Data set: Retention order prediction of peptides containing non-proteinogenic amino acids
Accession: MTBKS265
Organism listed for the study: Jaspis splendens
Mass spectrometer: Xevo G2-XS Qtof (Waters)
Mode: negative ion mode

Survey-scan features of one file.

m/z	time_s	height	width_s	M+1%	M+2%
199.854	703	6.1e2	1	-	-
202.860	704	3.0e2	1	-	-
228.856	704	4.8e2	1	-	-
187.942	704	3.2e2	2	-	-
178.843	704	3.1e2	1	-	-
106.042	704	5.2e2	2	-	-
125.930	704	2.7e2	1	-	-
234.832	704	2.7e2	0	-	-
235.824	704	2.5e2	1	-	-
236.814	704	3.4e2	1	-	-
228.849	704	4.0e2	2	-	-
197.807	704	3.4e2	1	-	-
244.852	704	2.6e2	1	-	-
182.986	705	4.4e2	3	-	-
145.925	705	4.9e2	2	-	-
218.824	705	3.2e2	1	-	-
146.924	705	2.7e2	1	-	-
182.993	705	3.2e2	0	-	-
713.178	705	3.0e2	2	-	-
637.147	705	3.3e2	1	-	-
102.935	705	4.0e2	1	-	-
144.880	705	3.0e2	1	-	-
198.869	705	2.8e2	1	-	-
514.224	706	2.9e2	1	-	-
199.852	706	5.1e2	2	-	-
125.930	706	3.0e2	1	-	-
101.944	706	3.5e2	1	-	-
198.860	706	3.3e2	2	-	-
216.849	706	3.0e2	1	-	-
117.933	706	2.5e2	1	-	-
199.863	706	3.3e2	1	-	-
114.935	706	3.5e2	1	-	-
197.815	706	3.3e2	1	-	-
383.708	706	2.5e2	1	-	-
102.931	707	6.0e2	1	-	-
112.991	707	2.8e2	1	-	-
228.853	707	4.7e2	1	-	-
218.831	707	2.9e2	1	-	-
157.935	707	2.5e2	1	-	-
199.848	707	4.5e2	2	-	-
198.869	707	3.4e2	1	-	-
184.864	707	5.7e2	1	-	-
513.214	707	5.1e2	1	-	-
236.816	707	4.1e2	1	-	-
97.931	707	2.6e2	0	-	-
514.223	707	3.6e2	2	44	-
180.839	707	2.9e2	1	-	-
383.352	707	2.6e2	1	-	-
117.930	708	5.1e2	2	-	-
198.863	708	4.6e2	1	-	-
178.841	708	3.1e2	1	-	-
199.858	708	2.8e2	1	-	-
637.165	708	2.5e2	0	-	-
229.853	708	2.4e2	2	-	-
136.891	708	3.8e2	3	-	-
202.857	708	3.5e2	2	-	-
638.163	708	3.3e2	1	-	-
134.900	708	3.9e2	1	-	-
218.826	708	3.3e2	1	-	-
187.941	708	2.7e2	1	-	-
183.858	708	2.4e2	1	-	-
99.932	708	3.5e2	1	-	-
244.848	708	2.8e2	2	-	-
106.040	708	2.5e2	0	-	-
198.862	708	4.2e2	2	-	-
182.986	709	3.3e2	1	-	-
178.846	709	2.5e2	0	-	-
102.933	709	5.3e2	1	-	-
411.248	709	2.9e2	1	-	-
184.863	709	6.0e2	1	-	-
713.176	709	2.8e2	1	-	-
410.249	709	5.7e2	2	-	-
236.819	709	3.8e2	1	-	-
383.188	709	3.3e2	1	-	-
102.930	710	5.1e2	1	-	-
377.278	710	2.5e2	1	-	-
112.985	710	6.4e2	5	-	-
182.988	710	5.3e2	5	-	-
187.945	710	3.6e2	1	-	-
136.891	710	4.6e2	1	-	-
515.222	710	3.0e2	1	-	-
228.846	710	2.9e2	1	-	-
383.349	710	3.6e2	2	-	-
514.230	710	3.2e2	1	-	-
145.920	710	5.0e2	0	-	-
713.179	710	3.7e2	0	58	-
106.039	711	4.2e2	0	-	-
197.808	711	2.8e2	1	-	-
355.282	711	5.9e2	1	-	-
411.259	711	3.8e2	1	-	-
117.931	711	3.6e2	1	-	-
145.924	711	4.6e2	1	-	-
178.842	711	3.9e2	1	-	-
195.813	711	2.6e2	1	-	-
410.254	712	5.7e2	1	-	-
312.835	712	3.1e2	0	-	-
198.861	712	4.0e2	1	-	-
106.042	712	2.6e2	1	-	-
117.927	712	5.2e2	5	-	-
136.890	712	3.7e2	2	-	-
145.931	712	2.6e2	1	-	-
187.945	712	2.8e2	2	-	-
236.816	712	3.4e2	2	-	-
145.920	712	4.1e2	1	-	-
637.159	712	2.6e2	1	-	-
234.814	712	3.6e2	1	-	-
145.928	712	3.4e2	1	-	-
410.243	712	3.1e2	2	-	-
187.938	712	2.5e2	1	-	-
106.039	713	5.4e2	1	-	-
637.178	713	4.5e2	1	-	-
369.299	713	3.1e2	2	-	-
98.947	713	2.8e2	1	-	-
182.985	713	2.9e2	2	-	-
244.853	713	2.8e2	0	-	-
117.932	713	2.5e2	1	-	-
637.153	713	4.6e2	2	-	-
383.708	713	2.8e2	2	-	-
178.842	713	2.5e2	3	-	-
184.872	714	3.1e2	1	-	-
236.820	714	3.3e2	1	-	-
356.289	714	3.8e2	2	-	-
202.860	714	2.7e2	2	-	-
136.892	714	2.4e2	2	-	-
145.922	714	5.0e2	2	-	-
218.827	714	2.9e2	2	-	-
408.247	715	5.9e2	2	-	-
244.854	715	3.2e2	1	-	-
102.939	715	3.4e2	1	-	-
637.163	715	2.9e2	1	-	-
187.941	715	2.6e2	1	-	-
369.302	715	3.3e2	1	-	-
134.891	715	4.1e2	1	-	-
102.932	715	6.0e2	3	-	-
713.188	715	2.5e2	2	-	-
112.986	715	6.0e2	1	-	-
117.934	715	2.9e2	1	-	-
98.935	715	2.7e2	1	-	-
112.984	716	5.7e2	1	-	-
236.822	716	2.9e2	1	-	-
135.901	716	2.9e2	0	-	-
355.292	716	3.0e2	1	-	-
369.310	716	2.7e2	1	-	-
202.865	716	4.4e2	0	-	-
713.179	716	2.5e2	1	-	-
637.152	716	3.3e2	2	-	-
145.926	716	3.5e2	3	-	-
355.298	716	2.7e2	1	-	-
89.025	716	2.6e2	2	-	-
236.813	716	2.7e2	3	-	-
199.850	717	5.4e2	2	-	-
228.858	718	4.2e2	2	-	-
107.034	718	2.5e2	2	-	-
637.139	718	3.2e2	1	-	-
125.931	718	2.5e2	3	-	-
234.816	719	3.0e2	2	-	-
134.899	719	4.9e2	1	-	-
199.852	719	4.6e2	1	-	-
234.821	719	6.2e2	1	-	-
202.859	719	3.5e2	1	-	-
244.848	720	2.7e2	2	-	-
184.868	720	3.4e2	1	-	-
112.982	720	2.7e2	1	-	-
199.850	720	4.8e2	1	-	-
184.866	720	4.6e2	1	-	-
383.702	720	2.5e2	1	-	-
228.851	721	5.3e2	3	-	-
187.942	721	3.2e2	1	-	-
134.890	721	4.2e2	1	-	-
112.985	721	5.6e2	1	-	-
231.934	721	2.4e2	1	-	-
184.863	721	5.6e2	1	-	-
199.849	721	3.8e2	1	-	-
218.823	721	2.8e2	1	-	-
173.119	721	2.7e2	1	-	-
144.882	721	2.5e2	1	-	-
117.924	721	2.5e2	1	-	-
106.047	722	4.9e2	1	-	-
125.929	722	2.5e2	1	-	-
112.990	722	2.8e2	1	-	-
637.151	722	4.7e2	3	-	-
234.820	722	6.1e2	3	-	-
182.989	722	5.8e2	8	-	-
202.858	722	4.5e2	1	-	-
198.867	722	4.5e2	1	-	-
228.854	722	6.2e2	1	-	-
89.024	722	3.0e2	1	-	-
101.947	723	3.1e2	1	-	-
112.989	723	4.5e2	1	-	-
234.830	723	3.5e2	0	-	-
244.848	723	3.0e2	2	-	-
131.032	723	2.6e2	1	-	-
236.820	723	3.4e2	1	-	-
102.939	723	3.3e2	1	-	-
216.857	723	3.0e2	1	-	-
925.237	723	2.9e2	0	-	-
142.928	724	2.5e2	2	-	-
102.934	724	5.7e2	3	-	-
184.864	724	5.4e2	3	-	-
117.930	724	4.4e2	2	-	-
89.024	724	2.6e2	1	-	-
182.986	724	5.3e2	1	-	-
117.927	725	3.0e2	1	-	-
184.870	725	2.6e2	1	-	-
218.823	725	2.5e2	1	-	-
145.924	725	5.5e2	2	-	-
134.892	725	5.5e2	1	-	-
244.847	725	2.7e2	1	-	-
102.934	725	6.4e2	5	-	-
236.816	726	3.3e2	1	-	-
234.820	726	5.2e2	1	-	-
198.873	726	3.1e2	1	-	-
202.862	726	2.9e2	1	-	-
117.931	726	3.4e2	2	-	-
218.825	726	2.4e2	1	-	-
184.862	726	6.3e2	2	-	-
112.985	726	4.7e2	3	-	-
228.851	727	5.6e2	3	-	-
638.160	727	2.7e2	1	-	-
236.821	727	2.7e2	1	-	-
199.850	727	3.6e2	1	-	-
198.866	727	6.2e2	1	-	-
773.537	727	5.0e2	1	-	-
713.177	728	3.1e2	0	-	-
218.823	728	2.9e2	2	-	-
145.919	728	3.2e2	1	-	-
198.861	728	2.8e2	1	-	-
117.928	729	4.3e2	2	-	-
637.159	729	3.0e2	1	-	-
184.864	729	5.6e2	3	-	-
228.854	729	4.8e2	1	-	-
136.892	729	3.3e2	1	-	-
202.856	729	2.7e2	1	-	-
102.937	729	5.6e2	0	-	-
218.828	729	2.5e2	1	-	-
197.809	729	2.7e2	1	-	-
112.985	729	4.6e2	2	-	-
199.850	729	5.0e2	2	-	-
198.863	729	3.3e2	1	-	-
773.557	730	5.5e2	1	-	-
102.930	730	5.4e2	2	-	-
184.863	730	3.9e2	2	-	-
187.943	730	2.9e2	1	-	-
637.166	730	2.8e2	1	33	-
182.994	730	4.0e2	1	-	-
774.562	730	2.9e2	1	-	-
234.824	730	4.6e2	1	-	-
125.928	730	3.4e2	1	-	-
146.921	730	2.8e2	1	-	-
114.935	731	2.5e2	1	-	-
102.937	731	4.2e2	1	-	-
185.863	731	3.4e2	1	-	-
134.892	731	5.3e2	0	-	-
199.860	731	2.5e2	1	-	-
774.532	731	2.5e2	1	-	-
198.866	731	3.8e2	2	-	-
187.941	732	3.1e2	1	-	-
184.873	732	2.8e2	1	-	-
182.989	732	6.3e2	4	-	-
136.891	732	2.4e2	1	-	-
112.986	733	5.9e2	2	-	-
202.856	733	4.1e2	3	-	-
198.862	733	5.5e2	1	-	-
244.850	733	3.1e2	1	-	-
236.816	733	2.6e2	2	-	-
234.825	733	3.9e2	1	-	-
637.143	733	2.6e2	1	-	-
234.818	733	5.8e2	2	-	-
187.940	733	3.4e2	1	-	-
199.853	734	6.1e2	2	-	-
198.864	734	3.5e2	1	-	-
106.048	734	3.8e2	1	-	-
773.574	734	2.7e2	1	-	-
234.815	734	4.0e2	1	-	-
713.189	734	5.4e2	1	-	-
925.244	734	3.3e2	0	-	-
198.867	734	4.7e2	1	-	-
774.553	734	4.1e2	2	31	-
136.893	734	2.6e2	1	-	-
117.927	734	6.1e2	1	-	-
234.818	734	5.5e2	1	-	-
145.924	735	4.2e2	1	-	-
383.712	735	3.7e2	1	-	-
134.902	735	2.7e2	1	-	-
145.929	735	4.5e2	1	-	-
231.936	735	3.5e2	1	-	-
228.850	735	5.2e2	1	-	-
102.936	735	2.6e2	1	-	-
112.984	735	4.4e2	2	-	-
102.931	735	6.1e2	5	-	-
199.850	735	6.1e2	1	-	-
184.867	735	5.6e2	1	19	-
176.842	736	2.5e2	1	-	-
106.042	736	5.2e2	1	-	-
98.936	736	4.0e2	1	-	-
160.920	736	2.5e2	1	-	-
198.863	736	5.1e2	2	-	-
713.177	736	3.4e2	1	-	-
184.862	736	5.0e2	5	-	-
187.943	736	2.7e2	2	-	-
145.925	736	4.8e2	2	-	-
637.161	736	2.9e2	1	-	-
774.540	736	3.7e2	1	-	-
202.857	736	3.6e2	1	-	-
637.152	736	3.2e2	2	-	-
129.935	736	2.4e2	1	-	-
199.850	737	5.9e2	0	-	-
136.890	737	3.0e2	1	-	-
119.053	737	2.5e2	1	-	-
199.860	737	4.4e2	1	-	-
234.816	737	4.1e2	2	-	-
228.854	737	6.3e2	1	-	-
112.982	737	3.6e2	0	-	-
143.951	737	2.7e2	1	-	-
89.022	737	2.5e2	1	-	-
106.039	737	5.2e2	1	-	-
234.822	737	5.0e2	4	-	-
218.826	737	2.8e2	1	-	-
201.872	738	3.1e2	1	-	-
216.853	738	2.9e2	4	-	-
136.893	738	2.4e2	1	-	-
145.928	738	5.0e2	1	-	-
184.862	738	4.9e2	1	-	-
102.938	738	2.7e2	2	-	-
187.938	738	3.2e2	1	-	-
182.992	738	5.0e2	2	-	-
234.826	738	4.6e2	1	-	-
774.550	738	3.5e2	2	-	-
173.120	738	2.5e2	1	-	-
713.193	739	2.9e2	1	-	-
202.858	739	3.4e2	1	-	-
146.924	739	2.4e2	1	-	-
773.553	739	6.2e2	1	-	-
383.710	739	2.5e2	1	-	-
234.822	739	5.6e2	1	-	-
925.242	739	3.1e2	1	-	-
244.849	739	2.8e2	1	-	-
229.855	740	2.7e2	1	-	-
198.863	740	5.2e2	2	-	-
637.152	740	3.8e2	1	-	-
117.927	740	5.0e2	1	-	-
106.041	740	4.5e2	1	-	-
236.817	740	3.2e2	2	-	-
102.941	740	3.6e2	1	-	-
182.987	741	4.5e2	1	-	-
199.866	741	3.0e2	0	-	-
202.863	741	2.8e2	2	-	-
199.850	741	4.7e2	1	-	-
234.831	741	2.6e2	1	-	-
202.858	741	3.8e2	1	-	-
136.892	741	2.7e2	2	-	-
773.567	741	4.1e2	1	66	-
713.185	741	2.6e2	1	-	-
184.864	741	5.5e2	2	-	-
117.930	741	3.6e2	1	-	-
774.544	741	3.3e2	1	-	-
202.854	741	2.5e2	1	-	-
925.249	742	2.7e2	1	-	-
234.818	742	5.2e2	1	-	-
117.935	742	2.8e2	1	-	-
99.933	742	5.0e2	1	-	-
145.920	742	2.6e2	2	-	-
106.040	743	4.1e2	1	-	-
184.861	743	6.2e2	1	-	-
182.988	743	4.7e2	2	-	-
202.857	743	3.9e2	1	-	-
198.863	743	3.7e2	3	-	-
637.147	743	2.5e2	3	-	-
112.985	743	5.6e2	3	-	-
774.538	743	4.6e2	1	-	-
774.554	743	3.5e2	1	-	-
199.865	743	3.4e2	2	-	-
145.932	743	2.9e2	1	-	-
397.328	743	2.4e2	2	-	-
234.820	743	5.6e2	4	-	-
714.194	743	2.6e2	1	-	-
201.855	743	6.1e2	1	-	-
339.198	743	3.0e2	0	-	-
136.893	743	2.8e2	1	-	-
173.118	744	2.8e2	2	-	-
117.927	744	4.8e2	2	-	-
106.039	744	3.9e2	0	-	-
218.823	744	2.9e2	2	-	-
925.221	744	2.7e2	1	-	-
102.930	744	5.2e2	1	-	-
134.891	745	4.7e2	1	-	-
106.041	745	3.7e2	0	-	-
236.821	745	2.6e2	1	-	-
117.018	745	2.6e2	1	-	-
383.709	745	2.4e2	2	-	-
198.865	745	5.1e2	1	-	-
187.943	745	3.6e2	1	-	-
102.934	745	4.9e2	1	-	-
142.929	745	3.0e2	1	-	-
117.932	746	2.9e2	1	-	-
182.987	746	3.3e2	1	-	-
106.044	746	5.7e2	1	-	-
228.850	746	4.7e2	1	-	-
89.024	746	2.4e2	1	-	-
184.863	746	5.3e2	5	-	-
